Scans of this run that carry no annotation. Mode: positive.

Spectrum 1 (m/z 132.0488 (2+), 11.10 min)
{MZ = 87.0559 RelativeIntensity = 39, MZ = 90.0556 RelativeIntensity = 1000, MZ = 114.0668 RelativeIntensity = 23}

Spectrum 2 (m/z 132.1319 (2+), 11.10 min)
{MZ = 87.0561 RelativeIntensity = 34, MZ = 90.0556 RelativeIntensity = 1000}

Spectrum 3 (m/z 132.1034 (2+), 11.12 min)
{MZ = 87.0561 RelativeIntensity = 37, MZ = 90.0556 RelativeIntensity = 1000}

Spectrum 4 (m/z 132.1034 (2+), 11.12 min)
{MZ = 87.0560 RelativeIntensity = 30, MZ = 90.0556 RelativeIntensity = 1000, MZ = 114.0666 RelativeIntensity = 21}

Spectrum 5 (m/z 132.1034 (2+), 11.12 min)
{MZ = 87.0559 RelativeIntensity = 37, MZ = 90.0555 RelativeIntensity = 1000, MZ = 114.0665 RelativeIntensity = 23}

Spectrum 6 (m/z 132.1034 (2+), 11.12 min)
{MZ = 87.0560 RelativeIntensity = 36, MZ = 90.0556 RelativeIntensity = 1000, MZ = 114.0666 RelativeIntensity = 24}

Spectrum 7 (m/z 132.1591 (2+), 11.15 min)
{MZ = 87.0560 RelativeIntensity = 28, MZ = 90.0556 RelativeIntensity = 1000}

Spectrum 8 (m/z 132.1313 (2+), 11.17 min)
{MZ = 87.0559 RelativeIntensity = 36, MZ = 90.0556 RelativeIntensity = 1000, MZ = 114.0670 RelativeIntensity = 22}

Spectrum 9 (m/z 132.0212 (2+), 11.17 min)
{MZ = 87.0559 RelativeIntensity = 36, MZ = 90.0556 RelativeIntensity = 1000, MZ = 114.0669 RelativeIntensity = 27}

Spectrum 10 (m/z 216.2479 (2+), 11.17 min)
{MZ = 58.6178 RelativeIntensity = 811, MZ = 62.6343 RelativeIntensity = 795, MZ = 69.7870 RelativeIntensity = 1000, MZ = 87.2438 RelativeIntensity = 823, MZ = 125.8457 RelativeIntensity = 798, MZ = 133.8415 RelativeIntensity = 954}

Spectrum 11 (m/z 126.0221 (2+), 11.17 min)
{MZ = 108.0118 RelativeIntensity = 539, MZ = 108.9960 RelativeIntensity = 26, MZ = 126.0222 RelativeIntensity = 1000}

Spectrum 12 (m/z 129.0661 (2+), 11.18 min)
{MZ = 56.0503 RelativeIntensity = 71, MZ = 83.0610 RelativeIntensity = 1000, MZ = 129.0660 RelativeIntensity = 271}

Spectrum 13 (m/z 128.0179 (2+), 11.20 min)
{MZ = 64.9796 RelativeIntensity = 13, MZ = 66.4872 RelativeIntensity = 13, MZ = 72.5930 RelativeIntensity = 13, MZ = 108.0120 RelativeIntensity = 25, MZ = 109.6102 RelativeIntensity = 13, MZ = 110.0077 RelativeIntensity = 543, MZ = 110.9915 RelativeIntensity = 20, MZ = 115.4030 RelativeIntensity = 14, MZ = 116.4545 RelativeIntensity = 13, MZ = 128.0178 RelativeIntensity = 1000}

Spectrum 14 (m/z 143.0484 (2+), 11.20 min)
{MZ = 65.9180 RelativeIntensity = 445, MZ = 72.3862 RelativeIntensity = 399, MZ = 97.8665 RelativeIntensity = 414, MZ = 113.3060 RelativeIntensity = 403, MZ = 126.0224 RelativeIntensity = 1000}

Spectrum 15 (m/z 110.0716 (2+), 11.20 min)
{MZ = 56.0502 RelativeIntensity = 127, MZ = 74.0067 RelativeIntensity = 29, MZ = 81.0453 RelativeIntensity = 35, MZ = 82.0534 RelativeIntensity = 21, MZ = 83.0611 RelativeIntensity = 399, MZ = 92.0171 RelativeIntensity = 1000, MZ = 93.0454 RelativeIntensity = 285, MZ = 110.0717 RelativeIntensity = 594}

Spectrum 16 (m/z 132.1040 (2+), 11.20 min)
{MZ = 87.0559 RelativeIntensity = 40, MZ = 90.0556 RelativeIntensity = 1000, MZ = 114.0667 RelativeIntensity = 26}

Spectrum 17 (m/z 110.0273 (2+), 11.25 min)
{MZ = 56.0503 RelativeIntensity = 54, MZ = 74.0066 RelativeIntensity = 24, MZ = 83.0611 RelativeIntensity = 196, MZ = 92.0171 RelativeIntensity = 1000, MZ = 93.0454 RelativeIntensity = 111, MZ = 110.0275 RelativeIntensity = 616}

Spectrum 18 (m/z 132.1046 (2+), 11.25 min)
{MZ = 87.0560 RelativeIntensity = 42, MZ = 90.0556 RelativeIntensity = 1000, MZ = 114.0667 RelativeIntensity = 25}

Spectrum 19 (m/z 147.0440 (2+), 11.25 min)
{MZ = 56.0502 RelativeIntensity = 68, MZ = 84.0450 RelativeIntensity = 1000, MZ = 101.0716 RelativeIntensity = 45, MZ = 102.0553 RelativeIntensity = 28, MZ = 130.0501 RelativeIntensity = 666}

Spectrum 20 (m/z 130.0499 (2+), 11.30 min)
{MZ = 56.0502 RelativeIntensity = 59, MZ = 84.0450 RelativeIntensity = 1000, MZ = 85.0290 RelativeIntensity = 46, MZ = 102.0554 RelativeIntensity = 24, MZ = 130.0500 RelativeIntensity = 237}

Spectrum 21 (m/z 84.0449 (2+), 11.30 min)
{MZ = 56.0502 RelativeIntensity = 563, MZ = 84.0450 RelativeIntensity = 1000}

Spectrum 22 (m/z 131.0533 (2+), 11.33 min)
{MZ = 56.0504 RelativeIntensity = 33, MZ = 57.0537 RelativeIntensity = 60, MZ = 84.0451 RelativeIntensity = 285, MZ = 85.0483 RelativeIntensity = 1000, MZ = 86.0323 RelativeIntensity = 54, MZ = 103.0587 RelativeIntensity = 24, MZ = 131.0537 RelativeIntensity = 319}

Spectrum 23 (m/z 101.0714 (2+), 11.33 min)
{MZ = 56.0503 RelativeIntensity = 332, MZ = 84.0451 RelativeIntensity = 1000}

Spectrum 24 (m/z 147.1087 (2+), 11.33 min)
{MZ = 56.0503 RelativeIntensity = 59, MZ = 84.0451 RelativeIntensity = 1000, MZ = 101.0713 RelativeIntensity = 61, MZ = 102.0557 RelativeIntensity = 29, MZ = 130.0501 RelativeIntensity = 717}

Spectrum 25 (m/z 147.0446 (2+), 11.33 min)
{MZ = 56.0504 RelativeIntensity = 76, MZ = 84.0451 RelativeIntensity = 1000, MZ = 101.0714 RelativeIntensity = 48, MZ = 102.0556 RelativeIntensity = 25, MZ = 130.0501 RelativeIntensity = 637}

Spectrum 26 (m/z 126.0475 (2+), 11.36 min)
{MZ = 108.0118 RelativeIntensity = 1000, MZ = 108.9956 RelativeIntensity = 39}

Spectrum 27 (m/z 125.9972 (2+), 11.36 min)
{MZ = 108.0118 RelativeIntensity = 1000, MZ = 108.9956 RelativeIntensity = 48}

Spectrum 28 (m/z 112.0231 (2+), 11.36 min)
{MZ = 51.2894 RelativeIntensity = 107, MZ = 52.0101 RelativeIntensity = 78, MZ = 66.5840 RelativeIntensity = 81, MZ = 84.0451 RelativeIntensity = 107, MZ = 88.3523 RelativeIntensity = 94, MZ = 94.0128 RelativeIntensity = 1000, MZ = 95.0612 RelativeIntensity = 131, MZ = 100.5281 RelativeIntensity = 81, MZ = 112.0231 RelativeIntensity = 786, MZ = 129.1488 RelativeIntensity = 85}

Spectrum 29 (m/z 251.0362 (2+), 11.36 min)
{MZ = 108.0118 RelativeIntensity = 50, MZ = 126.0221 RelativeIntensity = 1000}

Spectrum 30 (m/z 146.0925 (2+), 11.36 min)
{MZ = 60.0564 RelativeIntensity = 202, MZ = 69.0342 RelativeIntensity = 80, MZ = 83.0612 RelativeIntensity = 14, MZ = 86.0607 RelativeIntensity = 515, MZ = 87.0447 RelativeIntensity = 674, MZ = 104.0710 RelativeIntensity = 162, MZ = 111.0558 RelativeIntensity = 60, MZ = 128.0820 RelativeIntensity = 124, MZ = 129.0660 RelativeIntensity = 42, MZ = 146.0925 RelativeIntensity = 1000}

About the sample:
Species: Mus musculus
MS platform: Thermo Q Exactive HF hybrid Orbitrap
Strain: C57BL/6J
Extract: 80% methanol
Treatment: streptozotocin 50 mg/kg/day i.p. P1-P9
Method: HILIC; SeQuant ZIC-pHILIC (150 x 2.1mm, 5um)
Time: postnatal day 10
Material: Retina
Health: hyperglycemia-associated retinopathy (phase I ROP model)
Title: Postnatal hyperglycemia alters amino acid profile in retinas
Accession: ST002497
